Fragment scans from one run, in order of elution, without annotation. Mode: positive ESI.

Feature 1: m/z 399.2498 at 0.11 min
peak_mz: [174.9388, 190.9154, 199.0718, 214.9519, 256.9517, 256.9642, 257.0023, 274.9887, 278.9252, 296.2969, 299.1655, 338.9698, 356.9783, 399.2500]
intensity: [6, 7, 16, 9, 6, 19, 6, 4, 4, 8, 37, 60, 8, 100]

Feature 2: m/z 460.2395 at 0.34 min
peak_mz: [103.0335, 131.0633, 133.0751, 147.0554, 163.0845, 191.0794, 207.1079, 235.1052, 323.1566, 339.1776, 380.3138, 397.1837, 443.1873]
intensity: [34, 4, 5, 11, 8, 10, 8, 19, 3, 9, 5, 43, 100]

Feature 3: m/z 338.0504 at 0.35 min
peak_mz: [71.0386, 73.0361, 88.0635, 90.0608, 105.0889, 141.0664, 177.0428, 179.0404, 194.0645, 196.0655, 230.0452, 232.0428, 283.0492, 285.0421]
intensity: [19, 7, 14, 3, 3, 4, 100, 94, 3, 4, 6, 6, 6, 13]

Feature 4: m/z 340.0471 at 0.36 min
peak_mz: [71.0392, 73.0347, 88.0646, 90.0620, 105.0874, 177.0421, 179.0396, 181.0369, 232.0424, 285.0490, 287.0456]
intensity: [11, 5, 9, 4, 4, 27, 100, 34, 6, 5, 11]

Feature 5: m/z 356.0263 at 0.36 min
peak_mz: [196.8633, 241.0238, 243.0441, 245.0396, 249.8675, 280.0226, 287.0343, 288.0267, 289.0311, 301.0508, 303.0520, 318.0566, 320.0592, 356.0265]
intensity: [7, 1, 2, 2, 3, 1, 14, 2, 13, 3, 2, 3, 2, 100]

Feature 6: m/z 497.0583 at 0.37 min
peak_mz: [96.9210, 112.8987, 114.8975, 198.8600, 200.8532, 225.8607, 227.8525, 272.7961, 272.8039, 274.7840, 316.7792, 388.7137, 388.9186, 390.7075]
intensity: [10, 48, 11, 15, 15, 16, 16, 17, 12, 35, 47, 100, 28, 54]

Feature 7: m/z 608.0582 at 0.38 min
peak_mz: [112.8946, 114.8952, 136.9459, 242.0014, 246.7869, 268.8320, 276.9072, 292.8731, 422.6578, 442.9115, 443.9019, 498.6968, 509.7554, 525.7378]
intensity: [100, 84, 67, 37, 37, 58, 74, 79, 49, 50, 50, 40, 67, 54]

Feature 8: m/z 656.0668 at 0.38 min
peak_mz: [112.8955, 114.8921, 268.8291, 270.8283, 276.9050, 278.8928, 292.8758, 294.8764, 459.8505, 474.8479, 475.8334, 490.8346, 557.8463, 557.8859]
intensity: [62, 55, 38, 43, 52, 40, 100, 73, 31, 31, 50, 21, 51, 23]

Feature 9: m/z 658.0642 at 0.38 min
peak_mz: [112.8968, 114.8919, 136.9391, 260.7589, 270.8315, 272.8235, 276.8979, 278.9064, 292.8782, 294.8758, 316.9174, 418.6935, 456.8903, 517.8250]
intensity: [62, 39, 30, 25, 36, 27, 25, 26, 100, 85, 29, 36, 28, 30]

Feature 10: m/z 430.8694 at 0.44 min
peak_mz: [136.9403, 234.9165, 332.8938, 430.8692]
intensity: [91, 100, 84, 10]

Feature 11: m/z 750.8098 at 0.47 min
peak_mz: [176.8743, 234.9286, 292.8759, 292.8992, 456.8947, 472.8579, 496.8918, 554.8604, 554.8786, 570.8263, 626.8281, 652.8221, 733.4912, 750.8000]
intensity: [17, 32, 63, 22, 17, 25, 100, 64, 18, 86, 19, 59, 74, 53]

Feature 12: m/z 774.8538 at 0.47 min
peak_mz: [136.9405, 218.9439, 234.9151, 300.9423, 316.9215, 332.8918, 398.9160, 480.9282, 496.9049, 578.9088, 594.8773, 610.8452, 676.8499, 676.8860]
intensity: [22, 46, 52, 25, 100, 30, 17, 51, 44, 57, 72, 27, 28, 38]

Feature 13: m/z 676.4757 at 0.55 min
peak_mz: [133.0852, 159.1331, 177.1146, 189.1479, 191.1268, 290.1762, 387.1877, 425.1342, 426.1402, 437.1885, 438.1967, 616.1710, 659.4641, 676.4802]
intensity: [2, 2, 1, 3, 2, 2, 3, 10, 14, 3, 4, 2, 6, 100]

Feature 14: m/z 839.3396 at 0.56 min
peak_mz: [425.1353, 453.1665, 839.3365]
intensity: [42, 100, 10]

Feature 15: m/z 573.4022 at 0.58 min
peak_mz: [134.0927, 159.1403, 409.1646, 453.1601, 513.1790, 564.8931, 573.4107]
intensity: [5, 4, 11, 21, 100, 13, 57]

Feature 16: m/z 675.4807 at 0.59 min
peak_mz: [177.1084, 261.0804, 261.1115, 409.1663, 416.2156, 425.1378, 427.1271, 433.2445, 437.1917, 453.1664, 454.1647, 455.1631, 457.1742, 675.4771]
intensity: [7, 7, 8, 15, 13, 52, 5, 14, 100, 94, 12, 16, 5, 85]

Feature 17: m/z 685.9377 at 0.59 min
peak_mz: [89.0622, 119.0832, 415.1953, 415.2157, 415.2301, 426.1404, 432.2409, 433.2538, 437.1874, 453.1716, 454.1663, 455.1552, 588.4066, 685.9412]
intensity: [7, 6, 3, 16, 8, 5, 15, 3, 15, 45, 32, 2, 6, 100]

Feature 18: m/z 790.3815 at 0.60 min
peak_mz: [105.0711, 121.0655, 267.1228, 387.1807, 404.2077, 453.1709, 790.3770]
intensity: [7, 4, 8, 100, 46, 3, 13]

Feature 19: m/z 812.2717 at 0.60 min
peak_mz: [425.1385, 426.1390, 453.1618]
intensity: [100, 92, 4]

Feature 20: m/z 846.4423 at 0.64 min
peak_mz: [119.0857, 135.0803, 281.1382, 415.2092, 432.2359, 846.4382]
intensity: [13, 4, 10, 100, 40, 14]

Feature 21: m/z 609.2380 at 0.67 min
peak_mz: [116.9671, 195.0352, 609.2377]
intensity: [8, 100, 34]

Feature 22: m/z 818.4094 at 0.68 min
peak_mz: [119.0848, 281.1374, 387.1810, 404.2066, 415.2102, 432.2368, 818.4111]
intensity: [10, 6, 17, 9, 100, 46, 14]

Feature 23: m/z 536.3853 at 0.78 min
peak_mz: [221.0812, 269.0209, 395.0983, 438.1994, 451.1616, 453.1588, 454.1697, 476.1476, 519.1292, 519.2227, 527.8839, 536.3925]
intensity: [3, 4, 13, 12, 6, 12, 100, 11, 6, 21, 4, 27]

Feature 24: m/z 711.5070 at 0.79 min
peak_mz: [279.0949, 280.1016, 415.2074, 437.1847, 437.2072, 439.1942, 453.1662, 455.1702, 702.9809, 711.5027]
intensity: [29, 12, 9, 3, 10, 4, 100, 7, 4, 90]

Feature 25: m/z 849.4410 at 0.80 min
peak_mz: [119.0859, 120.0886, 415.2105, 416.2141, 417.2170, 418.2195, 432.2336, 433.2391, 434.2420, 435.1604, 435.2422, 437.1930, 453.1643, 849.4523]
intensity: [17, 11, 56, 90, 100, 44, 13, 34, 38, 28, 15, 18, 7, 25]

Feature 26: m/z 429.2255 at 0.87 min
peak_mz: [59.0618, 83.0481, 105.0669, 119.0839, 133.1001, 175.0106, 257.0568, 257.0712, 313.1178, 369.1823, 383.3273, 394.2636, 412.2451, 429.2294]
intensity: [11, 6, 6, 55, 27, 11, 5, 5, 34, 48, 8, 8, 9, 100]

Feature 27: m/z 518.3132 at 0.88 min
peak_mz: [119.0849, 135.0781, 147.0653, 165.0750, 281.1536, 295.1147, 397.1877, 415.2127, 501.2799, 518.3115]
intensity: [42, 13, 5, 7, 8, 16, 3, 100, 77, 63]

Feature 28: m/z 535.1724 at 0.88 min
peak_mz: [414.9632, 437.1954, 453.1707, 475.1388, 475.1585, 535.1716]
intensity: [12, 27, 100, 12, 7, 16]

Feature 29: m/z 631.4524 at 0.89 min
peak_mz: [133.0833, 203.1647, 437.1904, 614.4578, 622.9145, 631.4517]
intensity: [3, 3, 96, 11, 4, 100]

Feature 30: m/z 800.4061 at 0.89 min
peak_mz: [119.0845, 135.0821, 281.1371, 313.1198, 369.1825, 386.2115, 415.2125, 416.2207, 432.2285, 432.2426, 800.4149]
intensity: [12, 5, 13, 18, 56, 18, 100, 6, 6, 13, 14]

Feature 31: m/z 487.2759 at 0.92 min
peak_mz: [59.0632, 88.0757, 103.0860, 119.0839, 195.0337, 367.2206, 427.0120, 427.1353, 452.3399, 470.2230, 470.3990, 487.2789]
intensity: [15, 1, 1, 3, 1, 1, 1, 3, 1, 2, 3, 100]

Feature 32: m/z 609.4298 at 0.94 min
peak_mz: [116.9671, 195.0357, 600.9203, 609.4371]
intensity: [8, 100, 6, 47]

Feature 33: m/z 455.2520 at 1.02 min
peak_mz: [59.0637, 251.1901, 263.1265, 274.9339, 374.9915, 455.2534]
intensity: [30, 1, 1, 2, 1, 100]

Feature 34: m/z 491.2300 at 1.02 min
peak_mz: [59.0630, 135.0787, 371.2151, 409.1624, 431.1846, 432.2388, 456.2406, 491.2305]
intensity: [22, 1, 4, 1, 1, 2, 7, 100]

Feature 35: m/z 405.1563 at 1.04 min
peak_mz: [105.0689, 122.0721, 133.0679, 134.0696, 159.1139, 187.1143, 227.0309, 254.1374, 293.0329, 337.1609, 337.1791, 349.0923, 388.1848, 405.1552]
intensity: [16, 10, 21, 7, 10, 15, 7, 9, 15, 8, 14, 50, 18, 100]

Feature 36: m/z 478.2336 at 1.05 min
peak_mz: [119.0865, 135.0786, 186.0973, 353.1794, 383.1564, 433.1731, 437.2012, 461.2209, 469.3427, 478.2391]
intensity: [23, 4, 5, 3, 3, 57, 6, 39, 8, 100]

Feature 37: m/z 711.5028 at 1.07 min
peak_mz: [147.1057, 175.1280, 189.1459, 203.1650, 363.2764, 495.1982, 526.1763, 638.3098, 702.9714, 711.5016]
intensity: [2, 2, 1, 1, 3, 3, 3, 2, 2, 100]

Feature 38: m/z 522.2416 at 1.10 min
peak_mz: [105.0716, 119.0483, 260.9852, 265.1067, 337.0154, 385.1549, 393.0816, 449.1465, 505.2207, 513.3727, 522.2373]
intensity: [13, 3, 5, 9, 9, 7, 21, 100, 68, 9, 12]

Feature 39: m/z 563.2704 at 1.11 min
peak_mz: [59.0616, 116.9657, 195.0364, 235.1535, 503.2997, 521.3076, 545.4143, 561.5021, 563.2740]
intensity: [10, 3, 20, 1, 1, 3, 1, 3, 100]

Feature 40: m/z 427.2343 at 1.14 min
peak_mz: [59.0630, 119.0869, 157.0879, 232.9904, 232.9965, 324.3286, 367.2042, 392.2972, 395.1957, 410.2679, 427.2375]
intensity: [33, 1, 2, 5, 2, 4, 3, 1, 3, 2, 100]

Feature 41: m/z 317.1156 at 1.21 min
peak_mz: [95.0843, 118.9157, 136.9377, 154.9360, 196.9487, 246.2293, 256.9645, 257.0070, 264.2455, 274.9721, 282.2403, 282.2572, 300.2603, 317.1140]
intensity: [3, 6, 3, 2, 3, 3, 17, 2, 10, 4, 4, 6, 12, 100]

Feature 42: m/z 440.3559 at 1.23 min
peak_mz: [89.0590, 133.0869, 177.1108, 185.1903, 203.1265, 261.1620, 273.1462, 283.1751, 340.3232, 405.2105, 405.2616, 423.2468, 423.3339, 440.3515]
intensity: [14, 17, 6, 6, 7, 5, 12, 29, 6, 5, 5, 12, 96, 100]

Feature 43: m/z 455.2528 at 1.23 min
peak_mz: [59.0622, 149.0222, 337.1879, 455.2477]
intensity: [75, 3, 2, 100]

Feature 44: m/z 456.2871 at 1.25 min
peak_mz: [59.0630, 60.0657, 98.0985, 119.0879, 156.1391, 227.1763, 239.1574, 251.1997, 263.1247, 397.1917, 398.2280, 403.3208, 439.3432, 456.2852]
intensity: [12, 2, 2, 1, 21, 1, 1, 1, 1, 2, 1, 3, 3, 100]

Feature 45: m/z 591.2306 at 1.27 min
peak_mz: [59.0626, 116.9682, 195.0354, 416.2064, 532.2545, 591.2290]
intensity: [7, 11, 100, 5, 17, 12]

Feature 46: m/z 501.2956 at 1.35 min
peak_mz: [59.0633, 59.0867, 433.1120, 456.2856, 501.2965]
intensity: [21, 1, 2, 2, 100]

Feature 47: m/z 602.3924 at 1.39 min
peak_mz: [104.1062, 184.0736, 486.2760, 526.3245, 544.3390, 602.3947]
intensity: [9, 17, 3, 5, 100, 11]

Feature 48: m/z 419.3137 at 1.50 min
peak_mz: [71.0907, 85.1047, 89.0619, 133.0861, 149.0252, 177.1096, 318.1929, 326.7087, 378.1782, 410.8127, 415.2570, 419.3168]
intensity: [3, 6, 37, 36, 20, 32, 62, 52, 8, 4, 20, 100]

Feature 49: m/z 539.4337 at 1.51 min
peak_mz: [175.1499, 265.2129, 345.1364, 479.1762, 481.1555, 485.3983, 486.4078, 503.4049, 504.3823, 504.4138, 521.4101, 522.3971, 522.4390, 539.4307]
intensity: [8, 19, 11, 32, 13, 19, 63, 52, 13, 99, 100, 26, 13, 30]

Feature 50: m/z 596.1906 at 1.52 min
peak_mz: [117.0098, 359.0799, 415.1398, 467.0449, 523.1017, 579.1670, 596.1870]
intensity: [8, 10, 5, 6, 41, 100, 30]

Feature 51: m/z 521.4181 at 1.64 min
peak_mz: [104.1070, 184.0733, 185.0771, 321.0439, 391.3604, 435.1699, 461.2393, 462.2574, 467.3814, 503.3326, 503.3958, 503.4260, 504.2383, 521.4160]
intensity: [11, 100, 29, 10, 9, 13, 11, 48, 8, 61, 15, 8, 15, 52]

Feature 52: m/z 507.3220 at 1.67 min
peak_mz: [71.0861, 104.1066, 184.0718, 195.0361, 434.1569, 459.2438, 462.2760, 478.3125, 478.3281, 496.3409, 498.3141, 507.3285]
intensity: [3, 28, 19, 23, 3, 54, 3, 3, 12, 88, 6, 100]

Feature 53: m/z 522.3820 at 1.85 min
peak_mz: [86.0979, 104.1082, 124.9999, 184.0734, 339.2887, 504.3434, 520.6825]
intensity: [4, 22, 5, 100, 6, 39, 3]

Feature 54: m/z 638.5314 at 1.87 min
peak_mz: [184.0745, 457.2089, 522.3448, 523.3657, 534.2773, 541.3288, 557.4585, 575.4598, 578.2734, 593.4514, 593.4855, 603.4890, 621.3571, 638.5334]
intensity: [5, 4, 3, 7, 4, 6, 9, 26, 21, 3, 7, 3, 4, 100]

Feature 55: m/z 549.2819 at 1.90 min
peak_mz: [59.0624, 116.9708, 162.9545, 184.0727, 185.0748, 195.0329, 195.0496, 435.1653, 435.1812, 489.2280, 490.2354, 531.3616, 532.2006, 549.2833]
intensity: [14, 2, 2, 3, 1, 3, 2, 5, 6, 6, 18, 2, 3, 100]

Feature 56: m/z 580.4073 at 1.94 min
peak_mz: [104.1085, 184.0724, 504.3529, 522.3538]
intensity: [3, 10, 7, 100]

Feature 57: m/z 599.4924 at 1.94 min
peak_mz: [319.1928, 337.2047, 526.2891, 599.4883]
intensity: [100, 15, 4, 22]

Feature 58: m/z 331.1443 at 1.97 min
peak_mz: [91.0578, 149.0202, 150.0278, 205.0980, 206.0864, 220.1247, 225.0692, 235.1483, 237.1622, 281.1045, 299.1133, 313.1300, 314.1445, 331.1460]
intensity: [5, 11, 6, 20, 5, 100, 11, 73, 5, 14, 10, 6, 9, 46]

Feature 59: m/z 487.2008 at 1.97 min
peak_mz: [195.0405, 219.0568, 353.1248, 426.9935, 427.0237, 487.1948]
intensity: [5, 12, 5, 1, 5, 100]

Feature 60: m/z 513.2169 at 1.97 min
peak_mz: [184.0713, 195.0350, 232.9828, 319.1935, 457.1527, 513.2156]
intensity: [5, 7, 5, 5, 100, 42]

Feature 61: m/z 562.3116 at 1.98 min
peak_mz: [105.0717, 119.0870, 133.0647, 263.1277, 383.1841, 397.2011, 411.1821, 503.2476, 517.2587, 527.4072, 545.2548, 545.2816, 545.4260, 562.3174]
intensity: [2, 15, 3, 7, 6, 3, 2, 2, 37, 2, 2, 4, 3, 100]

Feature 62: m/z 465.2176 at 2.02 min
peak_mz: [165.0464, 197.0670, 213.0512, 220.1252, 222.1433, 235.1475, 237.1700, 259.0158, 281.1146, 299.1180, 331.1418, 409.1178, 433.1553, 465.2242]
intensity: [8, 10, 14, 40, 7, 100, 17, 12, 13, 14, 58, 13, 12, 16]

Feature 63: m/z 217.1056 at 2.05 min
peak_mz: [55.0600, 83.0515, 98.9766, 111.0460, 113.0634, 115.9618, 133.9717, 134.9555, 155.0736, 158.0134, 173.0773, 173.0891, 175.9843, 217.1077]
intensity: [11, 10, 24, 26, 11, 18, 18, 10, 49, 10, 34, 24, 30, 100]

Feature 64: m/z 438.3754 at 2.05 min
peak_mz: [89.0610, 133.0846, 149.0254, 155.0122, 195.0375, 239.1481, 266.2856, 284.2932, 319.1976, 364.2512, 395.2576, 420.2906, 421.3549, 438.3743]
intensity: [9, 13, 10, 10, 21, 79, 100, 22, 34, 19, 12, 41, 42, 79]

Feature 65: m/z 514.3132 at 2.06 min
peak_mz: [100.1120, 119.0841, 171.1404, 184.0699, 415.2137, 457.1255, 458.1539, 462.9572, 514.3164]
intensity: [30, 10, 9, 13, 43, 3, 61, 13, 100]

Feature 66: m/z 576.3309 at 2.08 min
peak_mz: [119.0855, 133.0665, 263.1291, 307.1175, 397.1994, 411.1806, 520.3398, 531.2716, 558.4664, 576.3295]
intensity: [31, 5, 12, 6, 9, 10, 4, 86, 3, 100]

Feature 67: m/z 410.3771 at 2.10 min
peak_mz: [59.0626, 71.0879, 113.1319, 115.0739, 149.0229, 167.0318, 195.0385, 261.1514, 279.1519, 375.2538, 375.3346, 393.2314, 393.3313, 410.3726]
intensity: [34, 6, 6, 7, 100, 13, 6, 15, 8, 15, 8, 37, 6, 66]

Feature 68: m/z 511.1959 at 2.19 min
peak_mz: [86.0969, 104.1085, 105.1086, 125.0012, 184.0732, 185.0768, 283.1819, 434.2917, 450.9948, 455.1354, 473.1467, 493.3453, 511.1956]
intensity: [1, 6, 1, 2, 23, 7, 1, 2, 1, 32, 2, 11, 100]

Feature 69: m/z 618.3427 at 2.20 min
peak_mz: [88.0771, 119.0867, 135.0804, 199.1043, 263.1282, 307.1240, 397.1963, 397.2139, 531.2738, 618.3419]
intensity: [8, 9, 1, 1, 3, 1, 3, 2, 28, 100]

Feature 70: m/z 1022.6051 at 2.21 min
peak_mz: [433.1510, 492.3426, 534.2714, 1022.6037]
intensity: [10, 100, 20, 12]

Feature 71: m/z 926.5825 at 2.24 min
peak_mz: [195.1209, 239.1465, 377.3214, 378.3260, 394.3517, 395.3561, 396.3572, 421.3523, 438.3780, 531.2812]
intensity: [5, 22, 6, 6, 8, 10, 4, 25, 100, 3]

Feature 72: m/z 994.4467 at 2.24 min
peak_mz: [377.0920, 433.1541, 489.2149, 506.2449, 865.2958, 921.3594, 977.4216, 994.4441]
intensity: [19, 28, 100, 27, 9, 5, 8, 33]

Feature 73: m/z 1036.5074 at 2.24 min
peak_mz: [119.0867, 397.1995, 531.2729, 548.2992, 1036.5056]
intensity: [4, 6, 100, 37, 26]

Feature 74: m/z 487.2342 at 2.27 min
peak_mz: [149.0362, 151.0499, 199.1767, 217.0986, 232.9828, 235.1090, 281.0676, 324.8992, 427.0083, 431.1768, 434.3732, 487.2356]
intensity: [2, 7, 3, 13, 5, 28, 28, 1, 2, 6, 1, 100]

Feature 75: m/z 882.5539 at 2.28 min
peak_mz: [133.0820, 195.1232, 377.3264, 394.3531, 531.2802, 532.2747, 533.2736, 550.3091]
intensity: [4, 42, 56, 100, 7, 13, 12, 5]

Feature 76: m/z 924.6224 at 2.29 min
peak_mz: [195.1230, 377.3251, 394.3536, 531.2724, 548.2939, 864.5955, 924.6223]
intensity: [27, 53, 100, 6, 3, 4, 12]

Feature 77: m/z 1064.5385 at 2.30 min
peak_mz: [295.2013, 524.3540, 531.2722, 532.3229, 533.3345, 534.2881, 551.4330, 576.3275, 807.6708, 808.6500, 808.6865, 1064.5269]
intensity: [4, 3, 25, 4, 6, 5, 15, 100, 4, 6, 12, 3]

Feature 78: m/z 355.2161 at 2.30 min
peak_mz: [295.1945, 313.2045]
intensity: [100, 27]

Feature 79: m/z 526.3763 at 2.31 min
peak_mz: [86.0992, 89.0577, 133.0840, 184.0724, 185.0756, 186.0785, 279.1228, 321.0241, 327.2007, 453.1208, 508.3635, 509.1845, 509.4012, 526.3755]
intensity: [3, 2, 4, 40, 22, 17, 3, 4, 8, 11, 4, 56, 3, 100]

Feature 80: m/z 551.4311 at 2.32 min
peak_mz: [119.0864, 120.0882, 134.0671, 238.1658, 295.1932, 309.1287, 310.1347, 313.2039, 356.2705, 414.1928, 491.2273, 516.2855, 534.2806, 551.4336]
intensity: [24, 9, 4, 5, 99, 8, 5, 19, 4, 8, 5, 6, 100, 68]

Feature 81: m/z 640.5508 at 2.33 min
peak_mz: [151.1173, 279.2343, 391.3518, 421.3556, 523.4502, 558.4036, 559.4651, 559.4897, 577.4755, 587.4670, 595.4819, 604.3152, 605.5145, 640.5431]
intensity: [1, 11, 7, 5, 4, 1, 7, 5, 30, 1, 33, 6, 4, 100]

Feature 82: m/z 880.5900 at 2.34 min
peak_mz: [119.0849, 151.0972, 333.2968, 350.3271, 397.1993, 411.1754, 531.2714, 548.3013, 880.5982]
intensity: [6, 4, 5, 9, 8, 6, 100, 38, 12]

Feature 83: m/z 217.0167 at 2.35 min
peak_mz: [55.0554, 83.0530, 111.0432, 115.9639, 127.0723, 129.0648, 134.9752, 155.0703, 157.9774, 173.0833, 175.9859, 176.0039, 199.0943, 217.0203]
intensity: [2, 3, 6, 6, 3, 2, 5, 11, 2, 7, 7, 3, 6, 100]

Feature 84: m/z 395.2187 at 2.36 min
peak_mz: [89.0614, 133.0875, 156.9797, 158.9939, 170.9926, 185.0113, 195.1210, 196.1231, 313.1666, 331.1811, 354.1899, 372.2006, 378.3294, 395.2203]
intensity: [16, 14, 16, 13, 27, 13, 63, 34, 100, 22, 28, 17, 78, 51]

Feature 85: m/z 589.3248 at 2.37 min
peak_mz: [59.0629, 282.2490, 311.2542, 507.1991, 529.1599, 531.2761, 589.3246]
intensity: [11, 1, 1, 2, 1, 2, 100]

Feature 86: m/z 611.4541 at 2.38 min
peak_mz: [279.2318, 280.2356, 295.1946, 313.2027, 355.2356, 404.3613, 540.4370, 551.4299, 551.4523, 558.4554, 575.4902, 576.4673, 594.4761, 611.4477]
intensity: [29, 22, 51, 18, 8, 22, 12, 39, 20, 49, 10, 100, 85, 18]

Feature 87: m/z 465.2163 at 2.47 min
peak_mz: [119.0863, 167.0629, 220.1231, 223.1467, 235.1488, 237.1571, 237.1695, 281.1065, 295.1162, 299.1243, 313.1437, 331.1438, 448.1943, 465.2180]
intensity: [11, 6, 34, 19, 91, 6, 10, 6, 6, 27, 7, 100, 8, 16]

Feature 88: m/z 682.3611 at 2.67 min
peak_mz: [337.0235, 393.0869, 469.1165, 525.1780, 581.2396, 637.3009, 682.3600]
intensity: [1, 1, 1, 3, 13, 23, 100]

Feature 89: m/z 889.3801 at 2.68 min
peak_mz: [59.0629, 195.0358, 253.0895, 637.3047, 638.3113, 659.2786, 659.3000, 695.3586, 831.3112, 889.3768]
intensity: [8, 29, 100, 3, 3, 6, 3, 26, 5, 24]

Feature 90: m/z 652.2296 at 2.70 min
peak_mz: [184.0680, 579.2219, 635.2834, 635.3146, 637.2980]
intensity: [5, 8, 100, 23, 13]

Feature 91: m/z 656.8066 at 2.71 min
peak_mz: [526.1802, 527.1866, 581.2398, 582.2418, 583.2471, 637.3047, 639.3099, 640.3111, 656.8111]
intensity: [4, 9, 9, 9, 42, 23, 100, 9, 6]

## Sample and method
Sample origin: Homo sapiens
Study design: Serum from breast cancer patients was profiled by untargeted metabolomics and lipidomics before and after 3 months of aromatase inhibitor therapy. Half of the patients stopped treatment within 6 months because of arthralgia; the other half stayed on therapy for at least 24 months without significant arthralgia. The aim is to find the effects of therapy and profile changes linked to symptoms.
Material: serum
Method: positive mode
Treatment: before aromatase inhibitor therapy
Time: baseline
Clinical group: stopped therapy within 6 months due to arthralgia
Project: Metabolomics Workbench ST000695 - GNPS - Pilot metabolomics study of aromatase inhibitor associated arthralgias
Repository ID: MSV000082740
